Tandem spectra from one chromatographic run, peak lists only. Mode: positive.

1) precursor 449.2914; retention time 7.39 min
- 361.276; 100
- 362.280; 51
- 69.071; 21
- 95.087; 18
- 83.087; 17
- 81.071; 16
- 109.102; 15
- 97.102; 15
- 57.071; 14
- 165.056; 12

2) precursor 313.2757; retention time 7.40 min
- 57.071; 100
- 71.087; 74
- 85.102; 47
- 95.087; 39
- 57.035; 31
- 81.071; 26
- 83.087; 22
- 109.102; 18
- 69.071; 17
- 67.055; 15

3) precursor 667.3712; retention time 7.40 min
- 251.127; 100
- 379.212; 70
- 265.143; 59
- 365.196; 56
- 311.149; 53
- 197.080; 35
- 493.281; 19
- 425.218; 18
- 137.058; 12
- 380.216; 5

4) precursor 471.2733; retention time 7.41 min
- 206.991; 100
- 64.039; 83
- 471.274; 75
- 225.002; 66
- 369.317; 33
- 181.012; 30
- 411.328; 8
- 95.086; 8
- 123.117; 7
- 93.071; 6

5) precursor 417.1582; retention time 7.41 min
- 417.159; 100
- 98.097; 22
- 182.155; 11
- 236.011; 4
- 63.904; 4
- 63.908; 3
- 57.071; 3
- 69.071; 3
- 95.086; 2
- 81.071; 2

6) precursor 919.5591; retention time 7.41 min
- 471.275; 100
- 225.002; 33
- 206.991; 18
- 472.278; 15
- 181.012; 7

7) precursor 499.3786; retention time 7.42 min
- 399.288; 100
- 467.350; 93
- 499.378; 61
- 63.883; 21
- 468.356; 18
- 347.256; 15
- 400.291; 13
- 261.183; 12
- 194.128; 11
- 81.071; 9

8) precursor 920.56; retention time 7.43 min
- 471.273; 100
- 472.276; 42
- 225.001; 41
- 206.991; 19
- 181.011; 10
- 63.971; 5
- 226.004; 4

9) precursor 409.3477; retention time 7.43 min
- 95.086; 100
- 203.180; 75
- 121.102; 68
- 109.102; 62
- 175.148; 62
- 107.086; 60
- 187.148; 53
- 163.148; 52
- 149.133; 50
- 81.070; 49

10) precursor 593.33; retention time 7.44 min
- 463.252; 100
- 465.270; 92
- 139.988; 82
- 447.221; 74
- 448.228; 66
- 116.972; 64
- 449.237; 36
- 529.284; 36
- 279.089; 32
- 445.206; 25

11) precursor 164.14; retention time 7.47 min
- 164.143; 100
- 113.964; 62
- 72.938; 17
- 131.974; 17
- 90.948; 6
- 107.086; 3

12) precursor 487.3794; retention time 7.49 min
- 177.164; 100
- 95.086; 89
- 121.101; 81
- 107.086; 70
- 109.101; 70
- 195.174; 64
- 149.132; 43
- 135.117; 43
- 133.101; 43
- 69.070; 41

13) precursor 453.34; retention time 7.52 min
- 137.096; 100
- 109.102; 23
- 95.086; 22
- 105.070; 16
- 121.101; 15
- 119.086; 13
- 81.070; 13
- 107.086; 11
- 89.060; 11
- 453.340; 9

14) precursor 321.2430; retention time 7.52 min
- 95.086; 100
- 109.102; 84
- 81.070; 76
- 121.101; 73
- 119.086; 64
- 107.086; 63
- 69.071; 60
- 147.117; 49
- 93.070; 48
- 135.117; 47

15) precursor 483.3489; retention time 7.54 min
- 229.159; 100
- 233.154; 42
- 215.144; 38
- 175.112; 30
- 247.170; 25
- 133.102; 19
- 465.338; 18
- 161.097; 18
- 243.175; 17
- 231.175; 15

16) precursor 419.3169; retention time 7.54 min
- 135.081; 100
- 107.086; 51
- 121.102; 43
- 95.086; 38
- 147.117; 38
- 109.102; 32
- 135.117; 30
- 149.097; 29
- 119.086; 29
- 133.102; 27

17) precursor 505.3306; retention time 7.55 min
- 505.331; 100
- 477.336; 12
- 478.341; 3
- 63.886; 2
- 63.890; 1

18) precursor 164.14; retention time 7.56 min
- 164.144; 100
- 113.964; 69
- 131.975; 18
- 72.938; 18
- 90.948; 8

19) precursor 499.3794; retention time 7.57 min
- 95.086; 100
- 109.102; 75
- 107.086; 69
- 121.102; 64
- 133.102; 54
- 97.102; 50
- 203.181; 47
- 147.117; 46
- 81.071; 44
- 135.118; 42

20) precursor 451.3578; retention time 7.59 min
- 163.148; 100
- 149.133; 85
- 95.086; 59
- 81.070; 52
- 135.117; 47
- 255.211; 45
- 133.101; 41
- 107.086; 40
- 241.195; 38
- 147.117; 37

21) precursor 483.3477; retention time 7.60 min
- 229.159; 100
- 89.060; 57
- 233.154; 41
- 133.101; 39
- 175.112; 38
- 121.101; 37
- 95.086; 37
- 109.101; 37
- 81.070; 34
- 215.142; 29

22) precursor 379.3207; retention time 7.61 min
- 95.086; 100
- 81.070; 99
- 121.101; 89
- 93.070; 87
- 69.070; 80
- 67.055; 70
- 83.086; 69
- 107.086; 58
- 109.101; 54
- 135.117; 54

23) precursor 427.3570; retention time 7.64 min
- 95.086; 100
- 121.102; 69
- 149.133; 67
- 109.102; 66
- 107.086; 61
- 81.070; 60
- 163.148; 55
- 177.164; 50
- 189.164; 42
- 135.117; 41

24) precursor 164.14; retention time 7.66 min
- 164.143; 100
- 113.964; 55
- 72.938; 14
- 131.974; 14
- 90.948; 6
- 107.086; 4

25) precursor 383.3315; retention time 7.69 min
- 95.086; 100
- 109.101; 99
- 149.132; 69
- 121.101; 68
- 135.117; 61
- 107.086; 59
- 81.070; 52
- 123.117; 40
- 147.117; 40
- 161.132; 36

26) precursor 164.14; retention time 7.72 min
- 164.143; 100
- 113.964; 67
- 131.974; 17
- 72.938; 16
- 90.948; 6

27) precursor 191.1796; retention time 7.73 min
- 191.180; 100
- 121.101; 57
- 95.086; 54
- 135.117; 49
- 107.086; 28
- 109.102; 26
- 69.071; 19
- 93.070; 16
- 149.133; 13
- 83.086; 11

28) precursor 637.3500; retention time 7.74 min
- 304.097; 100
- 509.295; 54
- 507.278; 39
- 305.104; 26
- 491.246; 24
- 276.067; 16
- 262.087; 15
- 271.074; 15
- 245.047; 14
- 533.268; 14

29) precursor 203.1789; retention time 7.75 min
- 203.179; 100
- 133.101; 62
- 147.116; 58
- 119.085; 40
- 95.086; 32
- 161.132; 29
- 109.101; 26
- 105.070; 23
- 107.086; 20
- 121.101; 11

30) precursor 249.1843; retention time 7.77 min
- 203.179; 100
- 133.101; 22
- 147.116; 21
- 119.085; 18
- 95.086; 15
- 107.086; 13
- 204.182; 12
- 161.132; 11
- 109.101; 10
- 121.101; 9

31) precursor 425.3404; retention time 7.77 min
- 95.086; 100
- 121.101; 99
- 201.163; 93
- 109.101; 86
- 85.065; 85
- 107.086; 77
- 133.101; 76
- 81.070; 73
- 187.148; 71
- 135.117; 62

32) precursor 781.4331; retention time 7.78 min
- 251.125; 100
- 365.193; 83
- 379.209; 52
- 265.141; 44
- 311.146; 43
- 184.073; 40
- 197.078; 21
- 425.214; 20
- 493.276; 16
- 479.261; 15

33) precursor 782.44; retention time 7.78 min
- 251.126; 100
- 365.195; 69
- 379.210; 42
- 265.142; 42
- 311.147; 39
- 197.079; 24
- 366.198; 20
- 252.129; 17
- 425.216; 15
- 493.279; 13

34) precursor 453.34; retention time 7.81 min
- 203.144; 100
- 217.159; 94
- 95.086; 89
- 453.338; 77
- 109.102; 73
- 133.102; 68
- 119.086; 67
- 121.102; 63
- 189.164; 56
- 107.086; 54

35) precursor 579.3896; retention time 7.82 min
- 579.389; 100
- 267.121; 38
- 63.990; 15
- 323.147; 9
- 268.126; 4
- 313.275; 4
- 95.086; 2
- 109.102; 2
- 71.086; 2

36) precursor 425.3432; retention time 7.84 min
- 95.086; 100
- 69.071; 91
- 109.101; 88
- 121.101; 84
- 135.117; 72
- 81.070; 69
- 107.086; 63
- 147.117; 62
- 119.086; 57
- 425.342; 53

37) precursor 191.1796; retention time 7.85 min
- 191.179; 100
- 121.101; 63
- 95.086; 57
- 135.117; 51
- 107.086; 30
- 109.101; 28
- 69.070; 21
- 93.070; 16
- 149.132; 16
- 83.086; 11

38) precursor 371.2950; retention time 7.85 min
- 81.070; 100
- 95.086; 87
- 107.086; 81
- 109.101; 76
- 149.133; 74
- 163.148; 58
- 121.101; 58
- 135.117; 56
- 93.070; 43
- 147.117; 38

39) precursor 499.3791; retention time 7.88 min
- 95.086; 100
- 109.102; 90
- 107.086; 78
- 499.377; 56
- 121.101; 53
- 119.086; 51
- 201.164; 50
- 209.042; 45
- 203.180; 42
- 133.101; 41

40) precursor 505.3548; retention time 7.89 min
- 177.055; 100
- 145.029; 35
- 178.059; 6

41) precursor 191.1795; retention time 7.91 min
- 191.180; 100
- 121.102; 59
- 95.086; 56
- 135.117; 47
- 107.086; 28
- 109.102; 26
- 69.071; 19
- 93.070; 16
- 149.133; 12
- 83.086; 11

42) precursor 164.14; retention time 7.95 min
- 164.144; 100
- 113.964; 55
- 72.938; 14
- 131.975; 13
- 90.948; 5

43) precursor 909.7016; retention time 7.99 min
- 437.344; 100
- 438.347; 17
- 419.333; 11
- 455.356; 7
- 135.081; 6
- 299.201; 5
- 95.086; 4

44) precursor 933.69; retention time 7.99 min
- 478.340; 100
- 477.337; 84
- 479.343; 24

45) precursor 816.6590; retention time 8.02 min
- 60.045; 100
- 280.264; 35
- 298.275; 23
- 81.071; 12
- 95.086; 11
- 102.056; 8
- 262.255; 8
- 85.029; 7
- 67.055; 6
- 109.102; 6

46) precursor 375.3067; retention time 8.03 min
- 69.071; 100
- 249.165; 56
- 250.172; 46
- 375.306; 44
- 251.180; 28
- 83.086; 23
- 157.102; 20
- 223.149; 18
- 235.149; 18
- 209.133; 17

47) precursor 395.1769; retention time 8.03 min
- 98.097; 100
- 311.118; 51
- 182.155; 17
- 69.071; 6
- 81.071; 5
- 95.086; 5
- 57.071; 4
- 312.122; 4
- 83.086; 4

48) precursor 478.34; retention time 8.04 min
- 478.342; 100
- 81.071; 1
- 95.087; 1

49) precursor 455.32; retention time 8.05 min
- 437.344; 100
- 95.087; 34
- 299.202; 27
- 419.333; 22
- 135.081; 21
- 438.348; 21
- 109.102; 19
- 69.071; 16
- 121.102; 14
- 123.118; 14

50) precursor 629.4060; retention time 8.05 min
- 629.400; 100
- 63.916; 92
- 81.071; 55
- 89.061; 49
- 95.087; 44
- 93.071; 39
- 107.087; 37
- 67.055; 36
- 121.102; 30
- 109.102; 29

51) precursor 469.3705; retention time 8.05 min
- 203.181; 100
- 189.165; 58
- 95.087; 48
- 205.160; 47
- 177.165; 41
- 121.102; 33
- 133.102; 32
- 109.102; 31
- 107.087; 28
- 81.071; 27

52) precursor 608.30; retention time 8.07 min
- 547.271; 100
- 548.275; 84
- 608.296; 43
- 461.232; 21
- 460.224; 16
- 462.237; 10
- 549.278; 9
- 575.266; 5
- 447.217; 4
- 473.235; 4

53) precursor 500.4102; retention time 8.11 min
- 217.159; 100
- 218.162; 32
- 437.341; 11
- 438.346; 8
- 189.164; 8
- 219.174; 5
- 455.349; 4

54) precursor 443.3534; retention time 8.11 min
- 231.210; 100
- 109.101; 86
- 95.086; 84
- 107.086; 80
- 153.091; 72
- 149.132; 68
- 121.101; 62
- 175.148; 41
- 161.132; 38
- 203.179; 35

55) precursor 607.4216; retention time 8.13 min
- 177.055; 100
- 145.028; 36
- 178.058; 17
- 146.032; 6

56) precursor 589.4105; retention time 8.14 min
- 177.055; 100
- 145.028; 29
- 178.058; 15

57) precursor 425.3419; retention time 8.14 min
- 107.086; 100
- 109.102; 89
- 95.086; 72
- 149.133; 67
- 231.211; 65
- 121.101; 64
- 153.091; 50
- 175.148; 38
- 161.133; 32
- 135.117; 32

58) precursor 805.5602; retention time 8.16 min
- 477.334; 100
- 805.559; 72
- 478.337; 18
- 351.214; 10
- 63.957; 5

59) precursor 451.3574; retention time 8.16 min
- 391.336; 100
- 201.164; 98
- 95.086; 78
- 189.164; 66
- 175.148; 62
- 163.148; 57
- 109.101; 50
- 203.179; 50
- 149.132; 49
- 119.086; 49

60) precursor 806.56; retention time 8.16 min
- 477.334; 100
- 806.562; 52
- 478.337; 46
- 351.214; 12
- 479.339; 5

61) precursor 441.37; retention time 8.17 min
- 95.086; 100
- 109.101; 80
- 121.101; 62
- 81.070; 58
- 107.086; 53
- 135.117; 53
- 69.070; 47
- 123.117; 42
- 147.117; 41
- 133.101; 40

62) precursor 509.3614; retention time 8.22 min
- 259.167; 100
- 301.178; 98
- 230.164; 80
- 509.362; 78
- 303.194; 51
- 229.157; 17
- 302.182; 11
- 260.171; 9
- 273.183; 8
- 231.169; 7

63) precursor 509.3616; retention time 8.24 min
- 259.166; 100
- 301.177; 85
- 230.164; 81
- 509.360; 57
- 303.193; 46
- 302.180; 27
- 260.170; 23
- 231.167; 20
- 229.156; 14
- 304.195; 14

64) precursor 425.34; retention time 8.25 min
- 425.340; 100
- 81.070; 37
- 95.086; 35
- 109.101; 30
- 121.101; 20
- 107.086; 19
- 69.070; 19
- 133.101; 18
- 149.132; 17
- 135.117; 17

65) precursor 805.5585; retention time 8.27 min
- 477.334; 100
- 805.558; 91
- 351.214; 30
- 478.337; 16

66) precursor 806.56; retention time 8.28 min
- 477.333; 100
- 806.561; 64
- 478.337; 42
- 351.214; 28
- 352.217; 8
- 479.343; 5
- 333.203; 4

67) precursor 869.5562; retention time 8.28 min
- 593.275; 100
- 533.254; 99
- 592.268; 31
- 534.257; 21
- 594.278; 20
- 459.217; 13
- 460.222; 8
- 519.239; 5
- 461.230; 4

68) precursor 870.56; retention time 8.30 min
- 593.275; 100
- 533.255; 97
- 594.279; 54
- 534.258; 48
- 592.268; 24
- 459.217; 13
- 460.222; 9
- 461.230; 6
- 535.262; 5
- 595.282; 5

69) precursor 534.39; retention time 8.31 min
- 177.055; 100
- 145.029; 41
- 178.058; 17
- 146.032; 5

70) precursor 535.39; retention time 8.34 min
- 177.055; 100
- 178.058; 52
- 145.029; 42
- 146.032; 18
- 179.060; 6

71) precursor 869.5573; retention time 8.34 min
- 533.256; 100
- 593.277; 100
- 592.269; 31
- 534.259; 20
- 594.280; 20
- 459.218; 13
- 460.225; 8
- 519.240; 6
- 461.232; 4

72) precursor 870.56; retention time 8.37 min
- 533.255; 100
- 593.275; 94
- 594.279; 50
- 534.258; 48
- 592.268; 25
- 459.217; 11
- 460.223; 10
- 461.230; 6
- 595.285; 5
- 535.261; 5

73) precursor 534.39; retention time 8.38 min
- 177.055; 100
- 145.028; 42
- 178.058; 17
- 146.032; 5

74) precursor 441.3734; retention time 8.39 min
- 109.102; 100
- 95.086; 88
- 121.101; 49
- 107.086; 48
- 81.070; 44
- 135.117; 38
- 69.071; 35
- 123.117; 32
- 149.133; 32
- 133.101; 26

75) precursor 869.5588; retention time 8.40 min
- 533.256; 100
- 593.276; 96
- 592.269; 30
- 534.259; 22
- 594.280; 21
- 459.218; 12
- 460.225; 8
- 519.239; 5
- 461.233; 4

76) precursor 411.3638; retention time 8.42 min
- 95.086; 100
- 109.102; 76
- 177.164; 69
- 149.133; 68
- 163.148; 63
- 81.071; 54
- 135.117; 50
- 121.102; 50
- 107.086; 39
- 411.366; 36

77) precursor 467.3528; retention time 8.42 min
- 467.351; 100
- 217.159; 55
- 95.086; 25
- 109.102; 23
- 81.070; 21
- 89.060; 16
- 121.102; 16
- 69.071; 13
- 189.164; 13
- 107.086; 11

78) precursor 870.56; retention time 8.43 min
- 593.276; 100
- 533.256; 93
- 594.280; 55
- 534.259; 53
- 592.268; 26
- 459.218; 12
- 460.224; 11
- 595.284; 8
- 63.890; 7
- 461.232; 6

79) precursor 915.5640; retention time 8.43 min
- 577.245; 100
- 549.252; 58
- 609.272; 57
- 637.266; 51
- 608.263; 27
- 578.248; 20
- 559.236; 16
- 475.212; 16
- 535.235; 14
- 476.219; 11

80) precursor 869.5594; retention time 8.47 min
- 533.256; 100
- 593.276; 100
- 592.269; 28
- 534.259; 21
- 594.281; 20
- 459.218; 14
- 460.224; 6
- 63.962; 6
- 461.231; 5
- 519.238; 4

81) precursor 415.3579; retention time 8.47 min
- 95.086; 100
- 81.070; 99
- 415.358; 76
- 397.348; 61
- 175.112; 54
- 109.101; 53
- 64.027; 51
- 83.086; 45
- 97.102; 45
- 71.086; 43

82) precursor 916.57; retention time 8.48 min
- 577.245; 100
- 609.271; 68
- 549.250; 67
- 578.247; 55
- 637.265; 41
- 610.274; 28
- 550.255; 27
- 608.262; 26
- 638.269; 20
- 475.214; 17

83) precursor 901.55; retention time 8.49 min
- 545.219; 100
- 573.214; 36
- 499.213; 23
- 529.224; 21
- 546.223; 20
- 501.231; 16
- 527.208; 16
- 605.240; 11
- 555.203; 7
- 574.213; 7

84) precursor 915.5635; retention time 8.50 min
- 577.245; 100
- 609.270; 64
- 549.250; 61
- 637.266; 42
- 608.264; 25
- 578.247; 23
- 475.213; 14
- 535.235; 13
- 550.254; 12
- 610.275; 11

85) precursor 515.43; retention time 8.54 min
- 437.345; 100
- 438.348; 62
- 115.076; 26
- 515.425; 22
- 109.102; 21
- 95.087; 20
- 419.334; 17
- 299.203; 14
- 69.071; 14
- 217.125; 12

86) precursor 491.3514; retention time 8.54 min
- 491.354; 100
- 57.071; 7
- 71.087; 6
- 59.050; 4
- 85.102; 3
- 69.071; 1
- 476.329; 1
- 119.050; 1
- 461.304; 1
- 187.150; 1

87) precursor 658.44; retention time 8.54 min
- 658.444; 100
- 89.061; 72
- 133.087; 21
- 95.087; 10
- 107.087; 10
- 81.071; 5
- 71.086; 5
- 57.071; 5
- 87.045; 4
- 69.071; 4

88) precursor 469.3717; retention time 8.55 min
- 437.344; 100
- 115.076; 37
- 95.087; 34
- 109.102; 30
- 438.348; 25
- 217.124; 22
- 299.203; 21
- 419.333; 21
- 69.071; 15
- 81.071; 15

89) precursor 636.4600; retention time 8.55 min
- 177.056; 100
- 145.029; 36
- 178.059; 14
- 146.033; 5

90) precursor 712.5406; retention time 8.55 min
- 260.239; 100
- 248.239; 15
- 94.066; 13
- 119.086; 13
- 278.250; 11
- 95.087; 10
- 108.082; 10
- 93.071; 9
- 81.071; 9
- 133.102; 8

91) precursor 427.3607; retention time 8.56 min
- 83.087; 100
- 69.071; 37
- 55.055; 25
- 81.071; 16
- 57.071; 14
- 97.102; 13
- 427.360; 11
- 71.087; 10
- 95.087; 7
- 409.349; 7

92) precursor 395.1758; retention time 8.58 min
- 98.097; 100
- 311.119; 52
- 182.155; 15
- 63.992; 8
- 95.086; 5
- 57.071; 5
- 81.071; 4
- 83.086; 4
- 312.120; 4

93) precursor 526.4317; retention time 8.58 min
- 89.061; 100
- 58.066; 62
- 133.087; 37
- 57.071; 11
- 71.087; 8
- 81.071; 7

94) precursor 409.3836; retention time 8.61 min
- 95.086; 100
- 109.101; 96
- 149.133; 64
- 121.101; 61
- 135.117; 54
- 191.179; 53
- 123.117; 53
- 107.086; 43
- 81.070; 42
- 163.148; 35

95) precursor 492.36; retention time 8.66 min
- 492.355; 100
- 57.071; 5
- 71.086; 2
- 85.102; 1
- 127.112; 1

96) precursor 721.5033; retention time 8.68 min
- 276.134; 100
- 133.026; 70
- 721.499; 46
- 63.994; 33
- 468.360; 8
- 107.086; 5
- 703.487; 5
- 109.102; 4

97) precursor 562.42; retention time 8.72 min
- 177.055; 100
- 145.029; 40
- 178.058; 16
- 146.032; 5

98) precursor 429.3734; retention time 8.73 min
- 165.091; 100
- 81.070; 48
- 95.086; 45
- 69.070; 32
- 429.372; 31
- 57.071; 31
- 71.086; 27
- 175.112; 26
- 109.101; 26
- 83.086; 25

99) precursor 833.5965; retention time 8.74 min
- 477.337; 100
- 833.595; 69
- 478.341; 17
- 379.248; 16
- 311.296; 8

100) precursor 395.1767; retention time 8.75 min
- 98.097; 100
- 311.118; 61
- 182.155; 20
- 64.005; 7
- 69.071; 7
- 57.071; 6
- 81.071; 4
- 312.121; 4

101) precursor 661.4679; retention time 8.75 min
- 109.102; 100
- 489.358; 85
- 661.475; 77
- 405.227; 70
- 195.101; 56
- 67.055; 45
- 177.056; 41
- 63.978; 39
- 95.086; 31
- 57.071; 26

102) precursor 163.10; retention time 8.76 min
- 122.072; 100
- 163.099; 98
- 54.035; 80
- 81.046; 64
- 136.088; 49
- 121.065; 10
- 95.061; 9
- 123.080; 6
- 107.087; 6
- 135.105; 5

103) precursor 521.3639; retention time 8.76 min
- 311.296; 100
- 83.011; 44
- 461.340; 28
- 121.102; 12
- 521.369; 11
- 95.086; 11
- 57.071; 10
- 89.061; 9
- 93.071; 9
- 171.138; 9

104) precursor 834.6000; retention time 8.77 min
- 477.337; 100
- 834.599; 56
- 478.341; 52
- 379.247; 17
- 311.296; 8
- 312.299; 6
- 89.061; 5
- 479.345; 5
- 380.252; 4

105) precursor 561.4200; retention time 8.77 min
- 177.056; 100
- 145.029; 33
- 95.087; 5
- 178.059; 4
- 81.071; 4

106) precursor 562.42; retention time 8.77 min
- 177.056; 100
- 145.029; 41
- 178.059; 16
- 63.964; 7
- 146.032; 5
- 95.086; 5
- 81.071; 5

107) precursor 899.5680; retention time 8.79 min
- 561.250; 100
- 621.271; 50
- 562.253; 18
- 622.275; 10
- 593.278; 8
- 533.258; 8
- 592.268; 8

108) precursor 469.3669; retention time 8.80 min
- 95.086; 100
- 217.159; 99
- 121.101; 78
- 109.102; 69
- 219.174; 61
- 133.101; 58
- 107.086; 57
- 89.060; 52
- 81.070; 51
- 135.117; 43

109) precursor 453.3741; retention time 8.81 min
- 203.180; 100
- 189.164; 42
- 95.086; 30
- 109.101; 21
- 191.180; 20
- 133.101; 19
- 89.060; 18
- 147.117; 18
- 64.008; 16
- 121.101; 16

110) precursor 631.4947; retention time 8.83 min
- 179.143; 100
- 81.070; 83
- 95.086; 74
- 93.070; 67
- 71.086; 66
- 67.055; 58
- 121.101; 53
- 107.086; 48
- 99.081; 43
- 135.117; 39

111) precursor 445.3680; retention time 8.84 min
- 177.091; 100
- 83.086; 59
- 69.071; 59
- 57.071; 58
- 139.075; 49
- 71.086; 44
- 63.929; 39
- 81.070; 37
- 137.059; 37
- 97.102; 36

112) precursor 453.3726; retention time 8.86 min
- 203.179; 100
- 189.164; 50
- 95.086; 33
- 63.982; 31
- 89.060; 30
- 133.101; 27
- 109.102; 26
- 147.117; 22
- 107.086; 20
- 81.070; 19

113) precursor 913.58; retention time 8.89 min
- 575.266; 100
- 635.287; 55
- 576.269; 19
- 619.257; 15
- 636.290; 11
- 634.279; 10
- 593.277; 10
- 533.258; 8
- 561.250; 8
- 591.259; 8

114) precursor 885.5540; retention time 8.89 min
- 547.235; 100
- 548.238; 21
- 607.256; 21
- 519.242; 6
- 608.259; 5

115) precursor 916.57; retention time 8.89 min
- 531.240; 100
- 532.243; 56
- 559.235; 50
- 515.245; 36
- 591.261; 33
- 560.238; 31
- 485.234; 31
- 503.245; 28
- 549.251; 27
- 637.292; 20

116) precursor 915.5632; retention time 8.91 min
- 531.239; 100
- 559.234; 57
- 515.244; 37
- 591.260; 35
- 503.245; 29
- 485.233; 28
- 549.249; 24
- 532.242; 21
- 576.269; 18
- 637.297; 14

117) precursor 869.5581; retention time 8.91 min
- 533.255; 100
- 593.275; 53
- 592.268; 26
- 534.259; 17
- 594.279; 13
- 459.218; 13
- 460.223; 7
- 591.260; 6
- 531.240; 5
- 519.236; 5

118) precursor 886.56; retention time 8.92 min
- 547.234; 100
- 548.238; 54
- 607.256; 19
- 608.259; 12
- 549.244; 8
- 475.211; 6
- 531.240; 6
- 519.239; 5

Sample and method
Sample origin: Euphorbiaceae
Instrument: Q-Exactive Plus
Preparation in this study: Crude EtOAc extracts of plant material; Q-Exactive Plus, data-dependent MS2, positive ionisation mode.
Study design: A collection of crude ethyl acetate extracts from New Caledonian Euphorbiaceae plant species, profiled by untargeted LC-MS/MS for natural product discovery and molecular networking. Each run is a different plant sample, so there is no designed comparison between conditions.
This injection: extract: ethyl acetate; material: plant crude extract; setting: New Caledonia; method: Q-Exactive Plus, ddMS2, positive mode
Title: New Caledonian Euphorbiaceae part1
Repository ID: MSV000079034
